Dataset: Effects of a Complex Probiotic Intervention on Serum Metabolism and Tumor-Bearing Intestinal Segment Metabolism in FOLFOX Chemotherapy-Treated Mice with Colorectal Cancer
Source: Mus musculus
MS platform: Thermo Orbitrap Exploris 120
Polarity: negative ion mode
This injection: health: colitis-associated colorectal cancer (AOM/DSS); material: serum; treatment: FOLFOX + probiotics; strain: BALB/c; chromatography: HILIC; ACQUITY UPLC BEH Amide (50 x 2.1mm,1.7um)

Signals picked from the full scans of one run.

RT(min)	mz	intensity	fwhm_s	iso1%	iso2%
2.86	346.989	2.2e5	5	-	-
2.86	277.216	1.5e5	67	24	-
2.86	295.227	1.4e5	64	-	-
2.86	305.248	1.3e5	61	-	-
2.86	885.084	1.2e5	3	-	-
2.86	423.130	1.2e5	3	-	-
2.86	137.035	1.1e5	3	-	-
2.86	1155.088	1.0e5	3	-	-
2.86	395.098	8.8e4	4	-	-
2.86	415.144	8.2e4	3	-	-
2.86	331.011	6.7e4	5	-	-
2.86	1165.074	5.2e4	3	-	-
2.86	236.970	5.0e4	25	-	-
2.86	331.263	3.5e4	17	-	-
2.88	624.064	2.0e6	3	19	22
2.88	999.106	1.3e6	3	47	38
2.88	79.957	1.1e6	4	-	-
2.88	1124.119	8.1e5	3	57	57
2.88	125.006	6.9e5	5	-	-
2.88	281.995	5.0e5	6	-	-
2.88	1061.612	4.0e5	3	-	-
2.88	936.599	3.9e5	3	-	-
2.88	937.598	3.8e5	3	-	-
2.88	125.004	3.0e5	4	-	-
2.88	811.585	2.7e5	3	-	-
2.88	181.000	2.1e5	7	-	-
2.88	1146.099	2.0e5	3	50	-
2.88	374.035	1.8e5	3	-	-
2.88	1037.058	1.8e5	3	44	-
2.88	1010.097	1.7e5	3	90	-
2.88	1135.110	1.6e5	3	-	-
2.88	387.106	1.6e5	5	-	-
2.88	241.216	1.5e5	61	-	-
2.88	947.589	1.5e5	3	62	-
2.88	1162.072	1.4e5	3	-	-
2.88	266.018	1.2e5	6	-	-
2.88	253.107	1.2e5	3	-	-
2.88	886.082	1.1e5	3	-	-
2.88	956.575	1.1e5	3	-	-
2.88	789.028	9.7e4	3	-	-
2.88	1073.105	9.7e4	3	-	-
2.88	955.576	8.5e4	3	-	-
2.88	1018.083	7.7e4	3	-	-
2.88	207.044	6.7e4	3	-	-
2.88	378.071	5.4e4	5	-	-
2.88	329.247	5.1e4	31	-	-
2.88	81.953	4.4e4	3	-	-
2.88	418.324	3.3e4	10	-	-
2.88	157.086	3.0e4	30	-	-
2.88	241.081	2.8e4	9	-	-
2.89	278.980	3.4e5	6	13	21
2.89	646.046	2.8e5	5	23	-
2.89	662.016	2.2e5	5	-	-
2.89	338.011	2.1e5	5	-	-
2.89	379.067	1.7e5	7	-	-
2.89	199.072	1.5e5	5	-	-
2.89	898.070	1.3e5	3	-	-
2.89	286.059	1.3e5	4	-	-
2.89	894.068	7.8e4	3	-	-
2.89	893.070	7.3e4	3	-	-
2.89	1083.593	6.5e4	3	-	-
2.89	351.096	6.3e4	3	-	-
2.89	913.048	6.1e4	3	-	-
2.89	1154.088	5.9e4	3	-	-
2.89	1091.581	5.9e4	3	-	-
2.89	255.250	4.9e4	51	-	-
2.89	319.226	3.4e4	17	-	-
2.90	403.101	8.4e5	5	13	-
2.90	332.078	8.1e5	7	13	4
2.90	521.032	5.1e5	5	12	16
2.90	411.982	3.3e5	5	-	-
2.90	537.005	3.3e5	5	14	32
2.90	554.156	2.4e5	5	-	-
2.90	73.029	2.1e5	11	-	-
2.90	809.012	1.7e5	3	-	-
2.90	166.028	1.4e5	3	-	-
2.90	357.110	1.1e5	2	-	-
2.90	918.053	8.8e4	3	-	-
2.90	99.008	8.1e4	11	-	-
2.90	122.975	8.0e4	5	-	-
2.90	133.014	6.6e4	7	-	-
2.90	426.128	6.2e4	7	-	-
2.90	425.108	6.1e4	4	-	-
2.90	408.043	5.1e4	5	-	-
2.90	227.128	5.1e4	3	-	-
2.90	381.083	5.0e4	6	-	-
2.90	173.081	4.6e4	3	-	-
2.90	100.040	4.3e4	11	-	-
2.90	187.002	3.9e4	4	-	-
2.90	158.045	3.5e4	12	-	-
2.91	126.019	2.0e6	10	6	-
2.91	239.076	1.7e6	5	9	-
2.91	71.014	1.7e6	3	4	-
2.91	143.034	1.6e6	10	6	9
2.91	131.034	7.5e5	10	6	-
2.91	181.028	7.0e5	3	-	-
2.91	286.977	6.8e5	3	-	-
2.91	149.045	5.4e5	10	-	-
2.91	555.153	5.2e5	5	22	-
2.91	324.092	4.7e5	10	-	-
